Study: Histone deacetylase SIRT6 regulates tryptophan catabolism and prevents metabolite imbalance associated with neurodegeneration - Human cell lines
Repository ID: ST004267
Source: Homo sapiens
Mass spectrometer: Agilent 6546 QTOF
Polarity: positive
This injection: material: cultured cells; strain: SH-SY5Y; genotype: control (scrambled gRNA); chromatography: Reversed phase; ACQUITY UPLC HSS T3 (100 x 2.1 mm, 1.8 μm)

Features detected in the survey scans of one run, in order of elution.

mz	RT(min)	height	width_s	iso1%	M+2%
215.223	1.35	1.3e5	18	-	-
152.947	1.35	8.8e4	5	-	-
140.068	1.35	8.8e4	6	-	-
386.924	1.35	8.3e4	5	-	-
220.934	1.35	7.6e4	4	-	-
288.921	1.35	6.0e4	4	-	-
65.013	1.35	4.7e4	6	-	-
160.180	1.35	3.7e4	14	-	-
279.229	1.35	3.7e4	8	-	-
136.969	1.35	3.4e4	4	-	-
430.913	1.37	1.5e5	6	8	-
408.919	1.37	1.4e5	5	-	-
169.094	1.37	1.1e5	8	-	-
498.900	1.37	9.8e4	6	-	-
566.887	1.37	8.7e4	6	-	-
634.875	1.37	7.3e4	6	14	-
132.003	1.37	6.7e4	8	-	-
702.862	1.37	6.5e4	6	-	-
600.282	1.37	5.3e4	8	27	-
770.849	1.37	5.1e4	4	-	-
111.089	1.37	4.7e4	6	-	-
384.966	1.37	4.4e4	5	-	-
178.058	1.37	4.4e4	9	-	-
838.836	1.37	4.1e4	4	-	-
106.950	1.37	4.1e4	8	-	-
168.147	1.37	3.5e4	8	-	-
550.912	1.37	3.0e4	5	-	-
768.863	1.37	2.7e4	5	-	-
790.846	1.37	2.6e4	5	-	-
906.823	1.37	2.3e4	4	-	-
307.260	1.37	2.3e4	6	-	-
858.833	1.37	2.1e4	5	-	-
866.820	1.37	1.8e4	5	-	-
926.818	1.37	1.8e4	5	-	-
974.809	1.37	1.6e4	4	-	-
742.019	1.39	1.1e5	5	-	-
406.948	1.39	9.4e4	5	-	-
474.935	1.39	8.1e4	5	-	-
564.904	1.39	6.3e4	5	-	-
632.890	1.39	4.8e4	5	-	-
572.902	1.39	4.0e4	5	-	-
662.871	1.39	3.4e4	5	-	-
618.895	1.39	2.7e4	5	-	-
708.865	1.39	2.4e4	5	-	-
730.846	1.39	2.3e4	5	-	-
752.841	1.39	2.2e4	5	-	-
798.833	1.39	2.0e4	5	-	-
764.002	1.41	1.5e5	5	25	-
232.908	1.41	1.2e5	5	-	-
696.015	1.41	1.1e5	5	-	-
899.977	1.41	1.1e5	5	-	-
300.895	1.41	8.7e4	5	-	-
967.964	1.41	8.1e4	5	-	-
368.882	1.41	7.6e4	5	-	-
436.869	1.41	5.5e4	5	-	-
685.898	1.41	2.9e4	5	-	-
191.076	1.43	1.4e5	5	-	-
242.925	1.43	6.7e4	6	-	-
200.040	1.43	5.8e4	5	-	-
259.064	1.43	5.5e4	6	-	-
327.051	1.43	5.0e4	6	-	-
504.857	1.43	4.6e4	5	-	-
197.101	1.43	4.4e4	8	-	-
219.082	1.43	3.7e4	5	-	-
124.037	1.43	3.1e4	8	-	-
164.929	1.43	3.0e4	5	-	-
174.938	1.43	2.8e4	6	-	-
142.948	1.43	2.6e4	4	-	-
169.058	1.45	9.2e4	5	-	-
184.073	1.45	4.3e4	5	-	-
285.995	1.45	4.2e4	4	-	-
113.021	1.45	1.6e4	8	-	-
82.945	1.47	1.4e5	5	-	-
138.906	1.47	1.3e5	4	-	-
140.903	1.47	9.1e4	4	-	-
264.013	1.47	6.0e4	5	-	-
96.921	1.47	4.0e4	5	-	-
382.765	1.47	3.2e4	4	-	-
440.724	1.47	2.5e4	4	-	-
442.721	1.47	2.0e4	4	-	-
384.763	1.47	2.0e4	4	-	-
380.769	1.47	1.9e4	4	-	-
146.165	1.58	1.1e5	6	-	-
203.223	1.58	3.6e4	4	-	-
158.165	1.60	7.9e4	9	-	-
206.894	1.60	6.8e4	14	-	-
215.223	1.60	6.4e4	5	-	-
208.891	1.60	4.6e4	14	-	-
266.849	1.60	3.9e4	4	-	-
264.852	1.60	3.9e4	5	-	-
324.808	1.60	3.1e4	5	-	-
245.233	1.60	2.6e4	5	-	-
322.810	1.60	2.6e4	5	-	-
382.766	1.60	2.5e4	5	-	-
440.725	1.60	2.4e4	5	-	-
380.769	1.60	1.8e4	4	-	-
442.721	1.60	1.8e4	4	-	-
500.681	1.60	1.7e4	4	-	-
384.763	1.60	1.7e4	4	-	-
326.805	1.60	1.7e4	5	-	-
219.026	1.64	1.3e5	14	9	-
383.115	1.64	7.7e4	5	-	-
548.610	1.64	5.2e4	8	-	-
164.029	1.64	4.5e4	9	-	-
780.444	1.64	4.4e4	9	-	-
784.438	1.64	4.1e4	9	-	-
248.999	1.64	4.0e4	11	-	-
264.013	1.64	3.9e4	11	-	-
608.565	1.64	3.9e4	9	-	-
550.607	1.64	3.8e4	8	-	-
546.613	1.64	3.7e4	8	-	-
399.144	1.64	3.7e4	6	-	-
448.667	1.64	3.5e4	10	-	-
796.418	1.64	3.0e4	9	-	-
800.412	1.64	2.6e4	9	-	-
306.957	1.64	2.3e4	11	-	-
496.839	1.64	2.0e4	8	27	-
552.604	1.64	1.9e4	8	-	-
566.581	1.64	1.9e4	8	-	-
492.844	1.64	1.8e4	8	-	-
263.008	1.64	1.8e4	9	-	-
221.988	1.64	1.8e4	9	-	-
494.645	1.64	1.6e4	9	-	-
314.779	1.66	1.5e5	10	-	-
372.737	1.66	1.1e5	10	-	-
312.782	1.66	9.9e4	10	-	-
316.776	1.66	9.8e4	10	-	-
430.696	1.66	9.6e4	9	-	-
432.693	1.66	9.5e4	9	-	-
154.059	1.66	9.5e4	9	-	-
374.734	1.66	8.8e4	10	-	-
191.040	1.66	8.6e4	14	9	-
122.071	1.66	7.2e4	6	-	-
490.651	1.66	6.9e4	9	-	-
370.740	1.66	6.5e4	9	-	-
488.654	1.66	5.8e4	9	-	-
318.969	1.66	5.7e4	8	-	-
261.011	1.66	5.6e4	9	-	-
782.441	1.66	5.0e4	9	-	-
434.690	1.66	5.0e4	9	-	-
428.699	1.66	4.8e4	9	-	-
606.568	1.66	4.7e4	8	-	-
492.648	1.66	4.5e4	9	-	-
270.797	1.66	4.2e4	10	-	-
376.731	1.66	4.1e4	9	-	-
388.711	1.66	3.8e4	10	-	-
320.966	1.66	3.7e4	8	-	-
318.773	1.66	3.6e4	9	-	-
214.836	1.66	3.6e4	10	-	-
446.669	1.66	3.3e4	9	-	-
378.925	1.66	3.3e4	9	33	37
160.034	1.66	3.3e4	9	-	-
604.571	1.66	3.2e4	9	-	-
376.928	1.66	3.1e4	8	-	-
494.842	1.66	3.1e4	8	-	-
798.415	1.66	3.0e4	9	-	-
271.964	1.66	2.9e4	10	-	-
274.791	1.66	2.8e4	10	-	-
332.750	1.66	2.7e4	10	-	-
657.122	1.66	2.7e4	8	-	-
506.625	1.66	2.6e4	9	-	-
115.036	1.66	2.6e4	9	-	-
786.435	1.66	2.5e4	9	-	-
249.155	1.66	2.4e4	5	-	-
328.755	1.66	2.3e4	10	-	-
664.527	1.66	2.3e4	8	-	-
778.447	1.66	2.3e4	9	-	-
253.970	1.66	2.2e4	6	-	-
486.657	1.66	2.2e4	9	-	-
275.951	1.66	2.2e4	6	-	-
504.628	1.66	2.2e4	9	-	-
610.562	1.66	2.1e4	8	-	-
450.664	1.66	2.1e4	9	-	-
564.584	1.66	2.0e4	9	-	-
622.542	1.66	2.0e4	9	-	-
666.524	1.66	2.0e4	8	-	-
145.048	1.66	1.9e4	16	-	-
307.083	1.66	1.9e4	6	-	-
329.923	1.66	1.9e4	9	-	-
144.047	1.66	1.8e4	5	-	-
156.877	1.66	1.8e4	10	-	-
624.539	1.66	1.8e4	8	-	-
170.033	1.66	1.8e4	8	-	-
149.064	1.66	1.7e4	34	-	-
154.026	1.66	1.7e4	10	-	-
436.687	1.66	1.7e4	9	-	-
285.995	1.66	1.6e4	18	-	-
214.006	1.66	1.6e4	9	-	-
258.817	1.68	1.2e5	10	-	-
136.048	1.68	7.8e4	6	-	-
200.859	1.68	7.4e4	11	-	-
272.794	1.68	5.2e4	10	-	-
142.900	1.68	5.0e4	10	-	-
199.032	1.68	4.7e4	6	-	-
212.043	1.68	4.0e4	8	-	-
330.753	1.68	3.8e4	10	-	-
257.233	1.68	3.2e4	6	-	-
390.708	1.68	3.2e4	10	-	-
635.140	1.68	3.0e4	8	-	-
613.158	1.68	2.9e4	8	-	-
679.104	1.68	2.8e4	6	-	-
260.814	1.68	2.4e4	10	-	-
701.085	1.68	2.3e4	6	-	-
227.223	1.68	2.3e4	6	-	-
237.996	1.68	2.2e4	8	-	-
245.113	1.68	2.2e4	5	-	-
70.065	1.68	2.0e4	9	-	-
508.623	1.68	1.9e4	9	-	-
723.067	1.68	1.7e4	6	-	-
315.142	1.68	1.7e4	6	-	-
96.922	1.70	1.5e5	13	-	-
160.133	1.70	1.3e5	5	-	-
170.042	1.70	1.1e5	9	7	-
203.150	1.70	7.8e4	5	-	-
192.024	1.70	7.5e4	10	-	-
338.101	1.70	7.3e4	6	-	-
360.083	1.70	5.3e4	6	-	-
287.244	1.70	4.9e4	5	-	-
212.839	1.70	3.7e4	10	-	-
325.142	1.70	3.5e4	8	-	-
341.148	1.70	3.5e4	6	-	-
249.983	1.70	2.9e4	9	-	-
234.024	1.70	2.8e4	10	-	-
404.047	1.70	2.7e4	6	-	-
382.065	1.70	2.6e4	6	-	-
154.880	1.70	2.4e4	11	-	-
112.896	1.70	2.3e4	11	-	-
129.066	1.70	2.1e4	16	-	-
386.714	1.70	2.0e4	9	-	-
216.014	1.70	1.8e4	9	-	-
133.073	1.70	1.8e4	13	-	-
258.933	1.72	1.4e5	5	-	-
157.011	1.72	1.3e5	5	-	-
277.967	1.72	1.1e5	6	9	71
316.891	1.72	8.4e4	5	-	-
395.881	1.72	8.0e4	6	-	-
335.925	1.72	7.6e4	6	-	-
337.922	1.72	7.4e4	6	-	-
98.919	1.72	7.0e4	11	-	-
156.042	1.72	6.9e4	6	-	-
393.884	1.72	6.7e4	6	-	-
185.042	1.72	6.7e4	14	-	-
257.147	1.72	6.2e4	5	-	-
236.951	1.72	5.9e4	5	-	-
453.839	1.72	5.6e4	6	-	-
232.061	1.72	5.4e4	9	-	-
260.930	1.72	5.1e4	5	-	-
255.985	1.72	5.1e4	8	-	-
318.888	1.72	5.1e4	5	-	-
148.133	1.72	4.5e4	8	-	-
235.982	1.72	4.3e4	8	-	-
320.131	1.72	4.0e4	6	-	-
194.966	1.72	3.9e4	5	-	-
455.836	1.72	3.8e4	6	-	-
397.878	1.72	3.7e4	6	-	-
376.847	1.72	3.6e4	5	-	-
132.987	1.72	3.6e4	10	-	-
511.797	1.72	3.5e4	5	-	-
257.982	1.72	3.4e4	6	-	-
451.842	1.72	3.2e4	6	-	-
369.249	1.72	3.0e4	14	-	-
513.794	1.72	2.6e4	5	-	-
339.919	1.72	2.4e4	6	-	-
841.561	1.72	2.4e4	5	-	-
192.032	1.72	2.3e4	10	-	-
571.753	1.72	2.2e4	5	-	-
569.756	1.72	2.1e4	5	-	-
839.563	1.72	2.0e4	5	-	-
629.712	1.72	1.8e4	5	-	-
237.980	1.72	1.7e4	6	-	-
293.941	1.72	1.7e4	5	-	-
327.158	1.75	1.0e5	6	17	-
301.110	1.75	4.8e4	6	-	-
210.079	1.75	4.6e4	8	-	-
248.035	1.75	2.7e4	8	-	-
231.097	1.75	1.9e4	5	-	-
549.909	1.77	9.0e4	5	-	-
547.912	1.77	8.1e4	6	-	-
607.867	1.77	7.9e4	4	-	-
190.992	1.77	6.0e4	8	-	-
605.870	1.77	6.0e4	5	-	-
447.969	1.77	5.7e4	5	-	-
665.825	1.77	5.2e4	4	-	-
189.087	1.77	4.1e4	6	-	-
112.037	1.77	4.0e4	14	-	-
609.865	1.77	3.8e4	5	-	-
505.927	1.77	3.5e4	5	-	-
667.823	1.77	3.4e4	4	-	-
551.906	1.77	3.3e4	5	-	-
211.068	1.77	3.0e4	9	-	-
320.090	1.77	2.6e4	6	-	-
255.058	1.77	2.6e4	5	-	-
449.966	1.77	2.4e4	5	-	-
235.165	1.77	1.8e4	9	-	-
615.174	1.79	1.1e5	5	-	-
368.028	1.79	9.9e4	5	-	-
783.042	1.79	9.3e4	5	-	-
390.010	1.79	9.2e4	5	-	-
185.032	1.79	7.1e4	11	-	-
119.097	1.79	3.0e4	10	-	-
493.948	1.79	2.7e4	5	-	-
924.994	1.79	2.5e4	10	31	-
903.013	1.79	2.4e4	10	-	-
179.048	1.79	1.7e4	6	-	-
219.097	1.79	1.6e4	6	-	-
229.154	1.81	8.8e4	5	-	-
242.001	1.81	4.9e4	5	-	-
251.069	1.81	3.8e4	6	-	-
119.083	1.81	3.8e4	10	-	-
184.082	1.81	3.4e4	18	-	-
881.030	1.81	2.9e4	10	36	-
566.063	1.83	1.5e5	5	-	-
230.990	1.83	1.5e5	5	-	-
134.045	1.83	1.5e5	6	-	-
316.938	1.83	1.5e5	5	-	-
158.045	1.83	1.3e5	5	-	-
277.977	1.83	1.1e5	5	-	-
252.972	1.83	9.8e4	5	-	-
588.045	1.83	9.4e4	5	-	-
299.959	1.83	8.8e4	5	-	-
376.058	1.83	8.3e4	5	-	-
610.026	1.83	7.1e4	5	-	-
235.993	1.83	5.1e4	5	-	-
381.103	1.83	5.0e4	5	-	-
241.154	1.83	4.6e4	5	-	-
859.049	1.83	3.3e4	8	31	-
301.956	1.83	2.9e4	5	-	-
132.065	1.85	1.4e5	11	-	-
175.107	1.85	8.3e4	6	-	-
153.100	1.85	6.9e4	6	-	-
139.002	1.85	6.1e4	5	-	-
129.018	1.85	5.2e4	5	-	-
765.974	1.85	4.5e4	5	-	-
133.032	1.85	4.2e4	5	-	-
230.095	1.85	4.0e4	6	-	-
172.040	1.85	3.9e4	5	-	-
787.956	1.85	3.8e4	5	-	-
262.128	1.85	3.5e4	5	-	-
743.992	1.85	3.5e4	5	-	-
134.117	1.85	3.1e4	6	-	-
809.938	1.85	2.8e4	6	-	-
104.053	1.85	2.3e4	5	-	-
247.128	1.87	7.8e4	9	-	-
410.004	1.87	6.3e4	5	-	-
194.048	1.87	4.3e4	9	-	-
467.962	1.87	2.1e4	5	-	-
220.071	1.87	2.0e4	9	-	-
269.110	1.87	1.9e4	6	-	-
393.025	1.87	1.9e4	4	-	-
702.990	1.89	1.5e5	6	19	-
289.931	1.89	1.4e5	5	-	-
472.000	1.89	1.3e5	8	14	-
211.987	1.89	1.3e5	5	-	-
168.006	1.89	1.2e5	5	7	-
286.027	1.89	1.1e5	4	-	-
192.961	1.89	1.1e5	5	-	-
724.972	1.89	1.1e5	6	20	-
681.008	1.89	1.0e5	6	19	-
84.044	1.89	9.4e4	6	-	-
291.927	1.89	9.3e4	5	-	-
623.023	1.89	7.3e4	4	-	-
440.955	1.89	7.1e4	5	-	-
746.954	1.89	6.3e4	8	21	-
601.042	1.89	6.3e4	4	-	-
189.987	1.89	5.4e4	5	-	-
347.889	1.89	5.4e4	5	-	-
247.946	1.89	4.9e4	5	-	-
349.886	1.89	4.8e4	5	-	-
517.064	1.89	4.8e4	5	-	-
539.046	1.89	4.5e4	5	-	-
332.094	1.89	3.7e4	8	-	-
825.057	1.89	3.6e4	6	-	-
250.920	1.89	3.4e4	6	-	-
216.029	1.89	3.1e4	10	-	-
407.844	1.89	3.0e4	6	-	-
131.061	1.89	2.3e4	5	-	-
305.904	1.89	2.3e4	5	-	-
405.848	1.89	2.2e4	5	-	-
101.059	1.89	2.1e4	8	-	-
804.913	1.89	2.1e4	10	31	49
803.075	1.89	2.0e4	5	-	-
249.943	1.89	1.9e4	5	-	-
307.902	1.89	1.9e4	5	-	-
883.019	1.89	1.8e4	6	-	-
388.022	1.91	1.3e5	8	14	-
493.981	1.91	5.2e4	8	-	-
360.032	1.91	5.1e4	5	-	-
895.017	1.91	4.7e4	5	-	-
978.994	1.91	3.8e4	6	-	-
194.958	1.91	3.7e4	5	-	-
957.013	1.91	3.0e4	6	-	-
382.014	1.91	2.8e4	5	-	-
938.980	1.91	2.5e4	8	-	-
280.092	1.91	2.4e4	25	-	-
362.985	1.91	2.2e4	11	-	-
252.917	1.91	1.8e4	8	-	-
551.939	1.91	1.7e4	13	-	-
608.088	1.93	1.5e5	6	20	-
674.033	1.93	9.8e4	15	22	-
173.092	1.93	4.6e4	6	-	-
